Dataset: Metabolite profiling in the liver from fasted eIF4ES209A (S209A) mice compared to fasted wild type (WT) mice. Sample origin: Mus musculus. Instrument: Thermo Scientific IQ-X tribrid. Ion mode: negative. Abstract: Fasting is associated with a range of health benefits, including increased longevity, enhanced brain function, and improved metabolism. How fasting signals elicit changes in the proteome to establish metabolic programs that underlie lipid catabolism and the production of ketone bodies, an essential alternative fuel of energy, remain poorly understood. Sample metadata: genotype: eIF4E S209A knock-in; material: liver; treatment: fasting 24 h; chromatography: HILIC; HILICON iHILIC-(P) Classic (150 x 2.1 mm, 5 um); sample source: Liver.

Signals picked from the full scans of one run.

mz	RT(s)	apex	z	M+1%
114.936	555	2.3e4	-	-
564.995	555	2.2e4	-	-
127.897	555	2.0e4	-	-
565.006	555	1.9e4	-	-
972.323	555	1.3e4	-	-
874.347	555	1.0e4	-	-
195.051	557	1.1e5	1	7
147.030	557	8.6e4	1	5
205.035	557	4.6e4	-	-
154.062	557	4.0e4	-	-
114.056	557	3.5e4	-	-
332.081	557	2.3e4	-	-
725.618	557	2.2e4	-	-
223.046	557	1.9e4	-	-
483.076	557	1.7e4	-	-
409.176	557	1.3e4	-	-
214.833	557	1.2e4	-	-
212.835	557	1.1e4	-	-
591.044	557	1.0e4	-	-
80.965	558	1.1e5	-	-
103.999	558	3.4e4	-	-
132.030	558	2.8e4	-	-
175.036	558	2.0e4	-	-
324.094	558	1.5e4	-	-
103.040	560	1.2e5	-	-
289.115	560	7.1e4	1	10
269.091	560	3.3e4	-	-
98.967	560	2.8e4	-	-
364.082	560	2.5e4	-	-
928.106	560	1.9e4	-	-
234.062	560	1.3e4	-	-
348.076	560	1.3e4	-	-
320.081	560	1.1e4	-	-
465.150	561	1.1e5	1	15
828.208	561	3.1e4	-	-
99.009	561	1.8e4	-	-
563.127	561	1.2e4	-	-
384.033	563	4.3e4	1	16
926.185	563	1.4e4	-	-
90.514	563	1.3e4	-	-
103.004	564	9.5e4	-	-
460.028	564	5.0e4	1	12
149.009	564	3.9e4	-	-
362.077	564	2.3e4	-	-
181.024	564	1.9e4	-	-
282.084	564	1.8e4	-	-
823.085	564	1.7e4	-	-
388.047	564	1.7e4	-	-
90.512	564	1.6e4	-	-
150.042	564	1.1e4	-	-
501.131	566	1.5e5	1	19
118.999	566	1.3e5	-	-
316.034	566	5.9e4	1	12
250.062	566	5.2e4	2	19
536.069	566	3.1e4	1	17
318.119	566	2.0e4	-	-
747.090	566	1.8e4	-	-
357.089	566	9.9e3	-	-
150.971	568	3.9e4	-	-
378.086	568	2.4e4	-	-
241.059	568	1.9e4	-	-
298.093	568	1.8e4	-	-
554.136	568	1.7e4	-	-
482.009	568	1.5e4	-	-
766.053	568	1.4e4	-	-
485.102	569	1.4e4	-	-
199.001	569	1.3e4	-	-
194.946	571	5.2e4	-	-
356.999	571	2.5e4	-	-
272.000	571	2.5e4	-	-
114.020	571	1.7e4	-	-
373.100	571	1.4e4	-	-
203.104	571	1.0e4	-	-
652.171	572	1.0e5	1	27
325.582	572	5.2e4	2	25
392.077	572	2.9e4	-	-
280.013	572	2.2e4	-	-
254.034	572	1.9e4	-	-
93.019	572	1.1e4	-	-
298.024	574	8.6e4	1	10
661.073	574	4.2e4	1	25
264.474	574	3.8e4	-	-
168.963	574	2.9e4	-	-
226.039	574	1.9e4	-	-
316.104	574	1.7e4	-	-
275.088	574	1.5e4	-	-
330.033	574	1.4e4	-	-
330.014	574	1.1e4	-	-
149.987	574	1.1e4	-	-
284.978	575	4.0e4	2	30
570.963	575	3.5e4	1	22
625.936	575	3.1e4	1	28
499.116	575	2.2e4	-	-
587.979	575	2.2e4	-	-
407.064	575	1.9e4	-	-
545.968	575	1.8e4	1	26
74.994	575	1.8e4	-	-
516.973	575	1.7e4	-	-
422.087	575	1.6e4	-	-
158.009	575	1.5e4	-	-
